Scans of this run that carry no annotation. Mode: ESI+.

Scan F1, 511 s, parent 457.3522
(209.0807,3)
(281.2430,3)
(343.2231,24)
(344.2308,5)
(345.2315,3)
(457.3512,100)

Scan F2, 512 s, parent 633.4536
(133.0971,3)
(343.2215,22)
(344.2245,5)
(345.2430,5)
(346.2487,4)
(633.4557,100)

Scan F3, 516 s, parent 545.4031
(80.9472,7)
(123.0414,6)
(196.8683,6)
(209.0781,5)
(543.3963,5)
(545.4050,100)

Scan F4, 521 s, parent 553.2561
(298.3458,4)
(419.1866,9)
(550.6285,100)
(551.3549,3)
(551.6315,48)
(553.2562,100)

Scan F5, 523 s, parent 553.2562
(123.0426,3)
(181.0851,2)
(298.3480,6)
(550.6294,100)
(551.6319,51)
(553.2556,42)

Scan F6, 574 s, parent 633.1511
(73.0478,1)
(123.0422,1)
(181.0868,1)
(223.0642,5)
(224.0672,3)
(225.0612,4)
(267.0045,1)
(268.9981,1)
(281.0512,2)
(283.0489,2)
(285.0097,2)
(287.0076,2)
(299.0634,2)
(301.0606,3)
(302.0625,1)
(355.0719,6)
(356.0722,5)
(357.0692,10)
(358.0637,4)
(360.0265,1)
(373.1022,2)
(633.1497,100)

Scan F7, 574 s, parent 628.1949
(73.0469,10)
(149.0469,13)
(223.0638,48)
(224.0632,9)
(225.0474,11)
(266.9996,16)
(281.0526,12)
(285.0100,30)
(286.0081,16)
(287.0065,7)
(299.0629,41)
(300.0649,8)
(301.0605,7)
(341.0188,8)
(355.0704,100)
(356.0706,39)
(357.0681,22)
(359.0304,25)
(360.0317,10)
(371.1003,23)
(372.1006,6)
(429.0893,10)

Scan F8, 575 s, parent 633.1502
(140.0718,3)
(179.0692,3)
(223.0647,4)
(223.0932,3)
(225.0542,4)
(242.8511,6)
(281.0528,5)
(284.8153,3)
(287.0091,3)
(299.0585,5)
(355.0709,5)
(356.0694,5)
(357.0669,8)
(631.4836,4)
(633.1486,100)

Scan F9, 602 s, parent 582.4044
(123.0391,5)
(184.8898,6)
(242.8491,5)
(579.6716,17)
(582.4008,100)

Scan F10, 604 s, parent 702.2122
(149.0460,10)
(223.0638,41)
(224.0651,9)
(225.0446,15)
(266.9980,12)
(281.0503,18)
(285.0107,22)
(286.0105,8)
(297.0829,10)
(299.0624,41)
(300.0605,10)
(341.0185,21)
(342.0172,10)
(355.0698,100)
(356.0733,32)
(357.0672,18)
(359.0273,29)
(360.0298,13)
(371.1027,26)
(372.1019,9)
(429.0874,21)
(445.1185,8)

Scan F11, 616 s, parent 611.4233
(123.0436,6)
(137.0575,4)
(195.1016,6)
(197.0792,8)
(221.1142,4)
(237.1152,4)
(255.1228,4)
(283.2619,11)
(311.2913,4)
(326.3048,4)
(357.0722,5)
(609.3654,5)
(611.4233,100)

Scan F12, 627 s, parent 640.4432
(80.9478,4)
(123.0416,4)
(183.0636,3)
(195.1016,3)
(209.0779,7)
(251.1349,4)
(283.2610,13)
(311.2944,11)
(312.2948,3)
(638.6127,5)
(640.4464,100)

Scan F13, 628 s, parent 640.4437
(162.9062,5)
(179.0645,5)
(197.0801,10)
(209.0800,8)
(251.1201,5)
(283.2654,37)
(284.2682,5)
(311.2948,7)
(349.1547,5)
(637.4163,5)
(638.6066,12)
(640.4438,100)

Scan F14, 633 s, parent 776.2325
(167.0573,8)
(209.0784,7)
(223.0649,28)
(224.0646,11)
(225.0463,13)
(266.9985,9)
(281.0508,19)
(285.0100,17)
(297.0826,18)
(299.0619,46)
(300.0635,11)
(341.0172,21)
(355.0702,100)
(356.0695,40)
(357.0683,20)
(359.0314,42)
(360.0311,9)
(371.1016,36)
(372.1031,8)
(373.0993,13)
(429.0913,22)
(445.1120,13)

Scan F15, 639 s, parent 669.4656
(123.0404,7)
(125.0569,4)
(139.0697,3)
(181.0826,3)
(183.0593,3)
(197.0807,6)
(209.0807,7)
(237.1115,4)
(249.1099,4)
(284.8157,5)
(311.2959,13)
(312.2996,5)
(323.1435,4)
(367.1718,4)
(381.1931,4)
(666.4499,3)
(667.3239,3)
(669.4666,100)

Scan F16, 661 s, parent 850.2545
(149.0459,7)
(223.0638,19)
(224.0605,6)
(281.0494,11)
(282.0570,5)
(285.0106,19)
(297.0796,11)
(299.0623,20)
(300.0648,10)
(301.0576,6)
(341.0238,10)
(342.0207,5)
(355.0711,100)
(356.0709,37)
(357.0677,18)
(359.0297,21)
(360.0304,11)
(371.1030,32)
(415.0345,7)
(429.0884,20)
(430.0893,10)
(445.1165,9)

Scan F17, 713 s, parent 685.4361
(685.4362,100)

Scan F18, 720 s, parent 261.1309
(161.0980,8)
(170.9943,5)
(179.1097,10)
(189.0924,11)
(192.8750,8)
(210.8861,5)
(261.1313,100)

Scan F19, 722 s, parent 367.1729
(121.0625,47)
(123.0428,32)
(123.0833,28)
(125.0220,42)
(179.0664,48)
(179.1062,65)
(181.0850,58)
(183.0624,49)
(193.0857,100)
(195.1029,30)
(209.0797,52)
(223.0938,45)
(225.0758,31)
(235.1304,31)
(237.1113,45)
(277.1389,40)
(291.1534,28)
(293.1364,56)
(307.1512,32)
(309.1358,44)
(365.1894,59)
(367.1760,51)

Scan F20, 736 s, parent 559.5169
(123.0407,9)
(132.9884,3)
(137.0587,3)
(163.0734,3)
(181.0834,5)
(195.0988,4)
(197.0823,5)
(205.0428,2)
(209.0785,4)
(211.0947,2)
(221.1136,2)
(223.0925,3)
(226.9518,3)
(237.1145,3)
(255.1206,4)
(269.1327,3)
(295.1555,4)
(335.1506,3)
(421.1794,2)
(557.2919,4)
(557.4970,3)
(559.5172,100)

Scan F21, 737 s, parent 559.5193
(121.0622,3)
(123.0408,4)
(137.0567,4)
(158.9661,2)
(165.0526,3)
(177.0881,4)
(181.0818,6)
(193.0842,4)
(195.0989,3)
(197.0762,7)
(205.0469,3)
(209.0796,4)
(237.1139,5)
(253.1059,2)
(255.1225,2)
(313.1668,2)
(351.1776,3)
(397.1831,2)
(557.2971,4)
(557.4241,4)
(557.4995,4)
(559.5167,100)

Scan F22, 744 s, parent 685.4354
(123.0416,10)
(137.0567,8)
(177.0912,5)
(181.0865,11)
(195.0971,5)
(211.0934,4)
(223.0937,5)
(253.1044,4)
(256.1226,5)
(267.1237,4)
(269.1386,5)
(307.1517,5)
(311.1467,4)
(327.1397,4)
(329.1538,8)
(353.1576,4)
(365.1560,4)
(381.1887,4)
(683.3488,4)
(683.4406,10)
(683.5474,4)
(685.4351,100)

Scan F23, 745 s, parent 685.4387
(123.0399,5)
(137.0596,5)
(181.0811,7)
(183.0601,5)
(195.0972,5)
(197.0737,6)
(207.1012,5)
(209.0772,5)
(221.1129,6)
(237.1083,6)
(251.1250,6)
(253.1061,6)
(255.1203,5)
(279.1220,5)
(283.1141,5)
(295.1212,7)
(311.1417,5)
(323.1452,6)
(369.1862,7)
(683.4365,11)
(683.5651,6)
(685.4337,100)

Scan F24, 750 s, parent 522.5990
(123.0421,14)
(163.0735,6)
(179.0690,5)
(179.1026,4)
(193.0833,6)
(195.1014,4)
(197.0767,6)
(205.0842,4)
(209.0839,4)
(225.0716,4)
(233.0785,4)
(235.1319,4)
(298.3477,4)
(307.1897,4)
(323.1435,4)
(325.1603,4)
(336.1882,4)
(353.1900,5)
(387.1978,5)
(390.1784,4)
(519.3243,4)
(522.5967,100)

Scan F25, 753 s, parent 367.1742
(121.0604,30)
(123.0421,37)
(177.0889,27)
(179.0656,58)
(179.1057,45)
(181.0790,52)
(183.0627,27)
(193.0851,49)
(195.1011,51)
(209.0764,27)
(209.1146,40)
(223.0968,43)
(235.0923,28)
(237.1085,100)
(253.1068,32)
(277.1829,31)
(305.1631,28)
(307.1136,33)
(307.1505,33)
(309.1665,37)
(365.1577,48)
(365.1982,85)

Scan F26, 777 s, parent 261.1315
(147.0817,4)
(161.0955,4)
(179.1048,4)
(189.0920,4)
(220.1700,3)
(259.1185,5)
(261.1306,100)

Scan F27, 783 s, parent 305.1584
(80.9474,8)
(91.0530,8)
(167.9934,5)
(212.2360,5)
(245.0765,4)
(249.1118,6)
(303.1427,23)
(305.1583,100)

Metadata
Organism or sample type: Homo sapiens
Mass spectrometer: maXis
Preparation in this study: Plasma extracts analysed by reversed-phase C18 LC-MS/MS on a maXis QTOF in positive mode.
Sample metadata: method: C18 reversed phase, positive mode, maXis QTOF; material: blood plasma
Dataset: ONR - Human-Plasma - QTOF
Keywords: human, plasma
Repository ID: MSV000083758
